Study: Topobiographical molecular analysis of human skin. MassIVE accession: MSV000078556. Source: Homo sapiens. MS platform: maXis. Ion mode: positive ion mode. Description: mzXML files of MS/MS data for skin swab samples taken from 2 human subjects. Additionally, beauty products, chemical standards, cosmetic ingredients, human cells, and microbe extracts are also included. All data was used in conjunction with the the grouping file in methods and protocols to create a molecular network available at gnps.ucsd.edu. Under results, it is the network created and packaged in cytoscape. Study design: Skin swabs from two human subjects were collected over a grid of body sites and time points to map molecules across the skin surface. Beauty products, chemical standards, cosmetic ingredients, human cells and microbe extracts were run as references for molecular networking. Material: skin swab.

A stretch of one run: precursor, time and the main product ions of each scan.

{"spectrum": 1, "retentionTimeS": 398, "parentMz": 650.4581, "moz": [112.0538, 127.1131, 142.1029, 146.0908, 166.0860, 168.1034, 201.1157, 221.1349, 266.1539, 283.2620, 284.2636, 318.1924, 337.1045, 351.2724, 365.1683, 400.9777, 560.3594, 633.3884, 640.4078, 647.3648, 647.4116, 650.4507], "height": [97, 66, 72, 109, 66, 77, 74, 66, 69, 80, 92, 66, 238, 80, 77, 72, 77, 66, 69, 69, 123, 999]}

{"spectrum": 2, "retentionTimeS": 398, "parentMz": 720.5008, "moz": [117.0950, 135.0448, 157.1201, 255.1544, 271.1920, 282.1575, 313.2013, 389.2408, 447.2942, 505.3278, 506.3374, 511.2900, 644.4851, 677.4443, 678.4447, 679.4497, 680.4628, 716.5003, 717.5251, 717.5571, 718.4419, 720.4924], "height": [35, 36, 33, 32, 41, 32, 33, 42, 51, 61, 44, 32, 48, 227, 106, 47, 33, 36, 47, 67, 41, 999]}

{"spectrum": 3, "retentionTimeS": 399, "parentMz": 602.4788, "moz": [115.1113, 133.0854, 169.1975, 173.1522, 177.1145, 213.2195, 257.2445, 265.1567, 283.2560, 301.2706, 353.2144, 365.1327, 415.2503, 416.2612, 469.2845, 503.3194, 571.5596, 583.4406, 584.4422, 585.4487, 600.4667, 602.4757], "height": [57, 59, 63, 63, 61, 39, 119, 64, 47, 52, 46, 35, 85, 38, 36, 36, 39, 402, 147, 102, 999, 115]}

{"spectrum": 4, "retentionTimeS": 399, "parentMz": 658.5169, "moz": [111.1151, 124.0763, 133.0845, 134.0901, 147.0730, 161.0642, 177.1077, 196.1255, 221.1402, 239.1319, 239.1811, 263.7075, 267.1929, 283.2635, 290.2940, 439.7326, 459.2797, 575.4114, 596.7958, 641.4852, 642.4874, 658.5093], "height": [65, 53, 102, 48, 55, 51, 51, 48, 55, 51, 51, 51, 51, 48, 58, 60, 72, 51, 51, 281, 233, 999]}

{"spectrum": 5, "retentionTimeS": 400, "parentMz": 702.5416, "moz": [131.0865, 133.0846, 147.1115, 158.9667, 168.1086, 177.1099, 196.0893, 199.1204, 221.1366, 223.1534, 251.1906, 261.1277, 310.1894, 365.1395, 371.2318, 398.2513, 418.2552, 539.4271, 605.4330, 685.5172, 686.5167, 702.5349], "height": [68, 152, 74, 71, 122, 128, 98, 77, 172, 71, 71, 83, 74, 116, 74, 86, 77, 92, 184, 175, 193, 999]}

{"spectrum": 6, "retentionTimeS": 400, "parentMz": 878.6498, "moz": [119.0002, 177.1195, 183.1768, 184.2169, 271.2654, 273.1305, 283.2631, 367.2076, 457.2514, 513.2655, 589.3828, 664.4988, 773.8318, 778.5802, 781.5276, 782.5293, 783.5421, 861.6169, 861.6833, 862.6057, 872.0762, 878.6425], "height": [51, 68, 48, 48, 53, 53, 75, 51, 51, 77, 53, 53, 55, 68, 164, 68, 82, 72, 63, 51, 63, 999]}

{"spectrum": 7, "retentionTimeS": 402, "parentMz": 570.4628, "moz": [127.1445, 133.0836, 177.1076, 183.2093, 221.1379, 227.2349, 239.1505, 246.0777, 283.1759, 297.2389, 298.2442, 309.1881, 315.2843, 327.1943, 371.2271, 372.2283, 465.3786, 527.4197, 553.4296, 554.4365, 555.4341, 570.4555], "height": [60, 179, 135, 75, 91, 46, 51, 53, 64, 430, 142, 80, 106, 77, 202, 60, 60, 47, 656, 346, 137, 999]}

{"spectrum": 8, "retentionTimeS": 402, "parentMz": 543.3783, "moz": [133.0862, 135.1165, 146.0885, 183.2092, 210.1616, 221.1371, 295.1821, 329.2044, 354.1970, 365.1456, 376.7092, 391.2047, 429.2617, 459.1964, 488.3210, 507.5164, 507.8479, 517.3275, 527.3147, 529.6091, 541.3512, 543.3732], "height": [87, 70, 90, 70, 74, 84, 74, 110, 114, 90, 74, 77, 80, 74, 87, 84, 97, 84, 74, 87, 100, 999]}

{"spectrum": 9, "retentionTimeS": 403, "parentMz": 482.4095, "moz": [113.0705, 115.0750, 117.0876, 133.0841, 151.0961, 157.1021, 175.1322, 177.1131, 178.1167, 183.2120, 186.1296, 266.1278, 283.1719, 283.2204, 284.1749, 315.2865, 384.2360, 421.3422, 465.3754, 466.3792, 467.3804, 482.4023], "height": [56, 88, 70, 242, 88, 54, 86, 112, 51, 68, 51, 54, 599, 54, 147, 84, 61, 75, 999, 259, 107, 319]}

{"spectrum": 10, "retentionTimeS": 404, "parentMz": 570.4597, "moz": [133.0849, 177.1145, 221.1415, 243.1576, 255.2291, 256.2415, 267.1624, 267.8040, 271.2605, 283.1711, 325.1928, 371.2268, 372.2367, 373.2265, 385.1914, 446.2182, 509.4106, 553.4283, 554.4333, 555.4366, 568.6776, 570.4572], "height": [339, 75, 168, 59, 82, 71, 59, 59, 125, 82, 66, 389, 61, 57, 59, 57, 84, 785, 260, 61, 91, 999]}

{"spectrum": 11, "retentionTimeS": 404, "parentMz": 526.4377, "moz": [133.0836, 155.0974, 157.0945, 177.1099, 183.2081, 222.1356, 223.0521, 231.1896, 232.2034, 289.2376, 309.1807, 315.2912, 327.1990, 328.2019, 354.1433, 370.2154, 447.7815, 509.4030, 510.4058, 511.4141, 523.3534, 524.3095], "height": [416, 82, 76, 104, 117, 82, 76, 79, 79, 85, 69, 113, 646, 208, 69, 88, 76, 999, 463, 154, 79, 79]}

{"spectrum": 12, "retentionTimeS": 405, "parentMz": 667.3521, "moz": [116.0838, 142.1004, 181.0864, 185.1164, 283.2589, 287.1720, 325.1946, 326.2037, 342.7686, 360.0267, 365.1336, 366.1362, 366.2248, 367.1335, 367.2087, 404.2205, 450.2376, 482.7565, 661.4265, 663.4607, 664.4635, 665.4716], "height": [91, 91, 103, 91, 353, 95, 753, 91, 95, 91, 983, 234, 91, 139, 111, 99, 99, 119, 95, 511, 999, 266]}

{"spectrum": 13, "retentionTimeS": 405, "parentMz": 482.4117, "moz": [105.0328, 133.0841, 149.0954, 177.1108, 183.2080, 221.1374, 223.1472, 248.1745, 254.1389, 265.1642, 266.1666, 283.1738, 284.1792, 315.2896, 316.2905, 349.2537, 400.3219, 444.0786, 465.3774, 466.3788, 467.3809, 482.4071], "height": [51, 120, 51, 161, 73, 85, 67, 51, 63, 75, 81, 728, 124, 83, 55, 49, 51, 53, 999, 216, 100, 330]}

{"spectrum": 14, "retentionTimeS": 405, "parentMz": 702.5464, "moz": [117.0884, 124.0820, 147.0800, 177.1067, 183.2121, 186.9876, 221.1390, 282.2474, 283.2616, 291.2292, 315.2776, 331.1743, 353.2176, 357.3007, 482.3460, 503.3138, 656.3691, 683.7333, 685.5073, 686.5042, 687.5292, 700.0947], "height": [139, 196, 139, 179, 144, 133, 225, 144, 375, 139, 173, 139, 144, 144, 156, 150, 139, 173, 999, 341, 243, 231]}

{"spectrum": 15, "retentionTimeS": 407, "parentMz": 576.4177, "moz": [124.0762, 133.0868, 142.1030, 150.1047, 177.1089, 183.2064, 221.1384, 225.0015, 239.1472, 265.1559, 279.8413, 283.2596, 292.1532, 323.0589, 341.2028, 355.2803, 435.2386, 443.3001, 480.7846, 501.9865, 521.4597, 576.4146], "height": [120, 175, 115, 120, 175, 147, 229, 126, 153, 120, 115, 426, 153, 131, 126, 197, 169, 120, 142, 120, 126, 999]}

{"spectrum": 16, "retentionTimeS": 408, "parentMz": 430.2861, "moz": [98.9873, 113.1297, 133.0866, 149.0275, 151.0953, 152.0964, 166.0842, 188.1004, 217.1034, 222.1328, 283.2304, 285.2398, 308.1197, 329.1907, 333.2975, 334.2993, 335.3063, 354.7163, 377.3458, 393.2074, 412.4243, 428.2728], "height": [95, 66, 89, 69, 447, 76, 66, 131, 66, 62, 66, 69, 76, 66, 999, 398, 89, 76, 72, 79, 66, 79]}

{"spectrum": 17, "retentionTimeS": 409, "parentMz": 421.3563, "moz": [111.0070, 129.0182, 133.0860, 139.0001, 151.0988, 157.0101, 177.1109, 185.0795, 195.1234, 213.0734, 214.0774, 217.0321, 218.0370, 239.1470, 259.1529, 260.1562, 269.1369, 273.0945, 281.1363, 329.1583, 361.2223, 421.3524], "height": [284, 318, 457, 390, 238, 271, 357, 668, 291, 999, 351, 880, 370, 734, 946, 430, 271, 562, 304, 384, 271, 344]}

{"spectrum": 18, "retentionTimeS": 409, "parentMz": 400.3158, "moz": [111.0051, 129.0168, 139.0005, 157.0118, 185.0800, 186.0861, 190.0970, 199.1243, 201.0169, 203.0896, 213.0750, 217.0334, 247.1639, 259.1531, 260.1581, 269.1413, 273.0990, 274.1037, 315.1531, 329.1571, 361.2199, 400.3099], "height": [159, 280, 80, 262, 999, 51, 51, 54, 49, 62, 128, 285, 51, 853, 80, 95, 116, 49, 51, 85, 170, 973]}

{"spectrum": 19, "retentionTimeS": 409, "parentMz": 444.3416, "moz": [93.0691, 97.0622, 142.0744, 239.1470, 255.0970, 307.1537, 318.1957, 333.2871, 441.2719, 444.3364], "height": [47, 49, 61, 47, 54, 49, 47, 49, 49, 999]}

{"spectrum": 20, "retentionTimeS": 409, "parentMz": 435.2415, "moz": [91.0528, 111.1129, 113.9707, 125.1303, 133.0847, 177.1112, 190.0258, 195.1159, 239.1479, 253.1321, 258.9922, 271.2573, 336.3138, 354.1398, 355.2779, 356.2824, 377.3148, 406.2458, 415.3202, 421.3512, 422.3502, 435.2354], "height": [44, 53, 60, 46, 247, 153, 46, 51, 914, 49, 60, 74, 49, 62, 472, 62, 65, 49, 60, 999, 190, 90]}

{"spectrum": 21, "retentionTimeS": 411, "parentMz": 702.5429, "moz": [133.0865, 177.1119, 265.1264, 276.2936, 281.2469, 283.1755, 283.2658, 310.2871, 359.3179, 363.1929, 365.1287, 379.2288, 415.2513, 503.2952, 504.3075, 521.9950, 636.1428, 685.5086, 686.5151, 694.9563, 697.9255, 702.5327], "height": [110, 75, 75, 62, 121, 65, 175, 62, 67, 78, 62, 70, 67, 108, 75, 67, 65, 226, 135, 83, 73, 999]}

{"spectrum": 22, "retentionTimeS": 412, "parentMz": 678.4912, "moz": [117.0906, 142.9430, 168.1099, 175.1497, 213.1056, 227.2076, 283.2618, 337.1056, 353.1714, 354.1808, 365.1346, 366.1343, 369.2750, 399.1599, 432.2968, 447.2979, 551.2516, 590.8310, 642.9303, 665.4487, 672.9498, 678.4846], "height": [116, 79, 94, 97, 90, 90, 86, 258, 127, 142, 498, 165, 79, 82, 86, 82, 90, 86, 105, 94, 82, 999]}

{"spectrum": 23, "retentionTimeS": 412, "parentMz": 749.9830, "moz": [121.0628, 122.0690, 133.0854, 137.0622, 273.2108, 283.2624, 284.2628, 383.1818, 481.2639, 534.6072, 639.7281, 664.4058, 729.3588, 738.9861, 739.4805, 741.9473, 746.5496, 747.4386, 747.4981, 747.5657, 747.9899, 749.9762], "height": [83, 87, 216, 91, 125, 999, 220, 91, 102, 114, 95, 87, 114, 110, 125, 87, 125, 98, 613, 174, 348, 420]}

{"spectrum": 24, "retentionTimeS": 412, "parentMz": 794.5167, "moz": [87.0438, 119.0804, 133.0849, 155.0652, 177.1106, 221.1537, 239.1408, 283.2625, 284.2624, 365.1311, 393.2038, 467.3821, 481.2692, 544.3971, 753.4645, 772.4637, 783.5098, 790.5875, 791.4604, 791.5247, 792.0202, 792.5275], "height": [67, 67, 259, 79, 119, 70, 76, 999, 231, 76, 82, 73, 94, 76, 140, 70, 113, 143, 82, 375, 329, 305]}

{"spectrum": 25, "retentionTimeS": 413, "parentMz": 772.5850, "moz": [97.0621, 99.0782, 115.0759, 117.0904, 133.0812, 157.1202, 215.1611, 225.1086, 255.2316, 283.2616, 284.2658, 285.2715, 365.1298, 651.8739, 755.5627, 756.5474, 763.4632, 769.5117, 770.0128, 770.5137, 771.0176, 772.5776], "height": [14, 24, 25, 28, 21, 110, 25, 14, 52, 170, 36, 15, 16, 16, 19, 16, 22, 56, 62, 40, 15, 999]}

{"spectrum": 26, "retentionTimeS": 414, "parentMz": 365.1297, "moz": [133.0811, 141.0855, 227.2285, 243.0954, 282.2540, 297.1681, 365.1338], "height": [51, 51, 54, 65, 51, 54, 999]}

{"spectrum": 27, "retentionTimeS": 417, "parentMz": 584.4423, "moz": [99.0803, 115.1124, 116.1095, 117.0860, 133.0973, 143.1071, 173.1509, 173.2146, 175.1353, 188.1013, 223.1235, 231.1940, 234.1811, 239.2363, 278.1607, 289.2291, 427.2274, 432.1854, 433.7326, 567.5261, 582.2941, 584.4345], "height": [72, 192, 68, 81, 78, 68, 378, 81, 75, 75, 68, 257, 81, 72, 72, 111, 72, 75, 72, 72, 88, 999]}

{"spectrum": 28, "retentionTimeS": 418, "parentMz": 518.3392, "moz": [131.0659, 177.0902, 188.1149, 219.2030, 233.1752, 239.1479, 243.7997, 252.1366, 271.2573, 272.2701, 348.2137, 367.2797, 391.2986, 421.3509, 422.3589, 423.3548, 438.3753, 439.3742, 471.3277, 481.3468, 484.8076, 503.3723], "height": [74, 71, 90, 68, 68, 155, 68, 71, 130, 71, 80, 71, 68, 999, 207, 158, 346, 340, 68, 96, 68, 71]}

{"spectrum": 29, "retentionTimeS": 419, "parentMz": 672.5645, "moz": [101.0951, 115.0728, 115.1104, 117.0897, 118.0945, 173.1514, 174.1568, 175.1305, 231.1945, 232.1979, 233.1734, 249.2037, 289.2379, 290.2406, 291.2191, 347.2845, 349.2504, 363.2747, 405.3214, 655.4951, 656.5045, 657.4996], "height": [110, 127, 446, 219, 102, 999, 199, 102, 658, 130, 217, 110, 401, 147, 197, 214, 115, 97, 117, 491, 244, 125]}

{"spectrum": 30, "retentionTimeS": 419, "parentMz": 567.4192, "moz": [95.0843, 115.1081, 133.0905, 149.1255, 173.1537, 177.1109, 199.1271, 221.1396, 231.2018, 265.1610, 283.1720, 315.2886, 339.7241, 371.2303, 443.3333, 444.3311, 487.3573, 488.3624, 543.6924, 553.4265, 554.4241, 565.3864], "height": [80, 189, 143, 101, 115, 213, 84, 87, 84, 115, 98, 126, 87, 251, 105, 150, 608, 269, 98, 999, 154, 108]}
